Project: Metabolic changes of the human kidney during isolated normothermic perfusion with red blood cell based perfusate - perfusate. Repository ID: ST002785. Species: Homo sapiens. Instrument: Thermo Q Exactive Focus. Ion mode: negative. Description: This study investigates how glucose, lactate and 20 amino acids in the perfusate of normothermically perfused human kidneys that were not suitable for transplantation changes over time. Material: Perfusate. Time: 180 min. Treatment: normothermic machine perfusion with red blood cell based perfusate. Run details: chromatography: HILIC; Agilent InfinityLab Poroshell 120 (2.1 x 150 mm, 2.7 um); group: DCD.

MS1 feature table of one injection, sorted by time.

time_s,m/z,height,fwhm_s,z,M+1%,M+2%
771,210.088,3.9e4,10,-,-,-
771,141.055,3.2e4,4,-,-,-
771,97.027,2.9e4,5,-,-,-
771,105.019,1.1e5,9,-,-,-
771,250.939,3.6e4,5,-,-,-
771,179.056,3.4e4,3,-,-,-
771,130.060,3.2e4,10,-,-,-
771,514.844,3.2e4,6,-,-,-
772,143.034,4.5e4,4,-,-,-
772,269.248,2.9e4,10,-,-,-
772,223.109,2.8e4,3,-,-,-
772,76.970,5.9e4,3,-,-,-
772,165.951,6.1e4,16,-,-,-
772,201.412,5.2e4,7,-,-,-
772,296.913,3.0e4,2,-,-,-
772,279.065,2.9e4,4,-,-,-
772,373.010,2.7e4,2,-,-,-
773,506.006,1.3e5,28,-,-,-
773,232.915,6.1e4,22,-,-,-
773,681.968,4.8e4,16,-,-,-
773,175.006,4.7e4,4,-,-,-
773,315.254,4.5e4,8,-,-,-
773,74.033,4.5e4,14,-,-,-
773,256.905,3.5e4,14,-,-,-
773,132.868,9.8e4,27,-,-,-
773,486.021,5.4e4,5,-,-,-
773,241.083,3.5e4,6,-,-,-
773,90.010,2.8e4,9,-,-,-
773,79.957,2.6e4,7,-,-,-
773,117.004,1.0e5,9,-,-,-
773,141.053,6.8e4,7,-,-,-
773,231.023,3.0e4,4,-,-,-
774,274.916,1.8e5,35,-,-,-
774,138.936,4.3e4,7,-,-,-
774,293.176,3.9e4,7,-,-,-
774,122.967,3.9e4,15,-,-,-
774,134.973,1.3e5,28,-,-,-
774,213.186,3.4e4,3,-,-,-
774,304.078,3.2e4,7,-,-,-
774,308.060,1.3e5,32,-,-,-
774,138.999,4.6e4,5,-,-,-
774,178.980,4.0e4,5,-,-,-
774,190.955,3.8e4,4,-,-,-
774,472.066,3.4e4,3,-,-,-
774,253.217,3.4e4,14,-,-,-
774,243.135,3.1e4,8,-,-,-
775,196.864,7.1e4,11,-,-,-
775,147.049,5.7e4,2,-,-,-
775,76.979,5.1e4,9,-,-,-
775,293.926,4.3e4,14,-,-,-
775,140.982,6.6e4,3,-,-,-
775,158.970,4.2e4,19,-,-,-
775,183.004,3.6e4,7,-,-,-
775,142.245,3.0e4,3,-,-,-
775,114.020,2.8e4,7,-,-,-
775,98.972,2.6e4,2,-,-,-
775,151.040,4.5e4,3,-,-,-
775,122.033,4.2e4,22,-,-,-
776,221.104,4.1e4,4,-,-,-
776,187.098,3.9e4,3,-,-,-
776,370.061,1.8e5,31,-,-,-
776,128.035,1.4e5,554,-,-,-
776,94.990,7.4e4,338,-,-,-
776,392.042,6.9e4,17,-,-,-
776,132.030,4.7e4,8,-,-,-
776,583.974,2.6e4,2,-,-,-
776,150.002,2.6e4,4,-,-,-
776,145.051,4.0e4,9,-,-,-
776,162.978,3.4e4,4,-,-,-
776,161.072,3.2e4,5,-,-,-
777,176.064,8.0e4,9,-,-,-
777,178.963,5.1e4,18,-,-,-
777,191.055,7.7e4,13,-,-,-
777,201.025,5.7e4,12,-,-,-
777,115.004,5.7e4,13,-,-,-
777,196.866,4.7e4,4,-,-,-
777,123.021,9.2e4,11,-,-,-
777,76.979,4.9e4,11,-,-,-
777,79.957,2.8e4,2,-,-,-
778,186.077,9.7e4,17,-,-,-
778,197.014,5.3e4,6,-,-,-
778,156.893,4.6e4,26,-,-,-
778,254.371,4.3e4,38,-,-,-
778,166.957,4.2e4,11,-,-,-
778,116.035,3.9e4,15,-,-,-
778,221.066,3.8e4,3,-,-,-
778,145.077,3.4e4,9,-,-,-
778,249.986,3.2e4,5,-,-,-
778,133.014,2.0e5,15,-,-,-
778,239.016,1.6e5,4,-,-,-
778,177.040,1.6e5,13,-,-,-
778,344.319,3.9e4,17,-,-,-
778,153.992,3.5e4,3,-,-,-
778,306.875,3.2e4,4,-,-,-
778,116.962,2.9e4,12,-,-,-
778,151.040,2.9e4,7,-,-,-
778,307.876,2.8e4,2,-,-,-
778,247.990,1.8e5,5,-,-,-
778,357.103,1.3e5,11,-,-,-
778,162.041,1.1e5,6,-,-,-
778,229.119,9.9e4,8,-,-,-
778,172.901,7.7e4,43,-,-,-
778,272.063,7.6e4,7,-,-,-
778,158.046,7.3e4,21,-,-,-
778,235.953,6.9e4,5,-,-,-
778,205.071,5.1e4,10,-,-,-
778,174.041,3.5e4,8,-,-,-
778,250.939,3.4e4,4,-,-,-
778,159.030,3.2e4,8,-,-,-
778,348.000,2.7e4,3,-,-,-
778,236.971,2.7e4,2,-,-,-
779,187.098,3.6e4,4,-,-,-
779,252.944,3.5e4,6,-,-,-
779,187.107,8.0e4,25,-,-,-
779,659.986,4.8e4,7,-,-,-
779,140.981,3.7e4,3,-,-,-
779,189.040,3.7e4,5,-,-,-
779,856.716,3.5e4,6,-,-,-
779,201.123,3.7e4,13,-,-,-
779,151.040,2.8e4,5,-,-,-
779,96.986,2.7e4,6,-,-,-
779,603.820,2.7e4,3,-,-,-
779,290.088,2.7e4,7,-,-,-
780,119.000,5.4e4,25,-,-,-
780,187.072,3.6e4,8,-,-,-
780,181.071,3.2e4,13,-,-,-
780,161.108,3.2e4,49,-,-,-
780,254.897,3.1e4,5,-,-,-
780,157.050,1.5e5,23,-,-,-
780,189.077,9.4e4,7,-,-,-
780,111.000,5.6e4,115,-,-,-
780,172.088,3.6e4,6,-,-,-
780,346.918,3.0e4,8,-,-,-
780,88.012,2.8e4,17,-,-,-
780,315.041,2.4e5,12,-,-,-
780,205.035,1.3e5,16,-,-,-
780,163.024,1.3e5,9,-,-,-
780,103.004,7.8e4,39,-,-,-
780,125.900,4.7e4,12,-,-,-
780,143.023,4.6e4,7,-,-,-
780,254.961,4.6e4,6,-,-,-
780,353.010,3.3e4,8,-,-,-
780,257.240,2.7e4,3,-,-,-
781,141.062,2.3e5,4,-,-,-
781,174.893,2.2e5,4,-,-,-
781,140.971,1.9e5,4,-,-,-
781,570.848,1.6e5,33,-,-,-
781,174.898,9.9e4,3,-,-,-
781,140.974,8.1e4,3,-,-,-
781,207.014,4.8e4,28,-,-,-
781,173.045,3.5e4,8,-,-,-
781,343.820,3.3e4,8,-,-,-
781,159.939,2.8e4,3,-,-,-
781,139.017,2.7e4,10,-,-,-
781,174.907,5.9e4,16,-,-,-
781,209.030,4.5e4,5,-,-,-
781,140.981,4.1e4,3,-,-,-
781,221.104,4.0e4,42,-,-,-
781,307.876,3.9e4,4,-,-,-
781,141.053,3.3e4,7,-,-,-
781,150.002,2.6e4,6,-,-,-
782,292.087,1.7e5,10,-,-,-
782,111.009,1.2e5,22,-,-,-
782,123.021,8.8e4,1,-,-,-
782,149.009,7.5e4,11,-,-,-
782,116.072,5.9e4,25,-,-,-
782,221.066,3.1e4,3,-,-,-
782,161.072,3.0e4,2,-,-,-
782,768.791,2.9e4,7,-,-,-
782,112.955,2.7e4,8,-,-,-
782,175.005,6.9e4,13,-,-,-
782,270.062,6.1e4,7,-,-,-
782,174.905,6.0e4,4,-,-,-
782,192.911,4.0e4,11,-,-,-
782,210.088,3.1e4,1,-,-,-
783,141.063,1.5e5,3,-,-,-
783,85.029,6.8e4,62,-,-,-
783,343.994,4.6e4,6,-,-,-
783,138.935,3.2e4,8,-,-,-
783,140.009,2.6e4,4,-,-,-
783,197.014,3.4e4,2,-,-,-
783,190.035,8.5e4,9,-,-,-
783,316.044,2.9e4,8,-,-,-
783,96.986,2.7e4,4,-,-,-
784,371.063,3.9e4,11,-,-,-
784,145.077,3.7e4,6,-,-,-
784,293.088,3.5e4,7,-,-,-
784,125.024,2.6e4,9,-,-,-
784,80.975,2.4e5,107,-,-,-
784,193.023,7.2e4,18,-,-,-
784,143.035,3.2e4,17,-,-,-
784,113.024,2.6e4,2,-,-,-
785,188.966,3.0e4,7,-,-,-
785,119.061,2.8e4,27,-,-,-
785,125.900,3.3e4,5,-,-,-
785,151.040,3.3e4,6,-,-,-
785,141.061,1.5e5,3,-,-,-
785,119.069,5.1e4,14,-,-,-
785,197.012,4.1e4,9,-,-,-
785,308.900,3.0e4,19,-,-,-
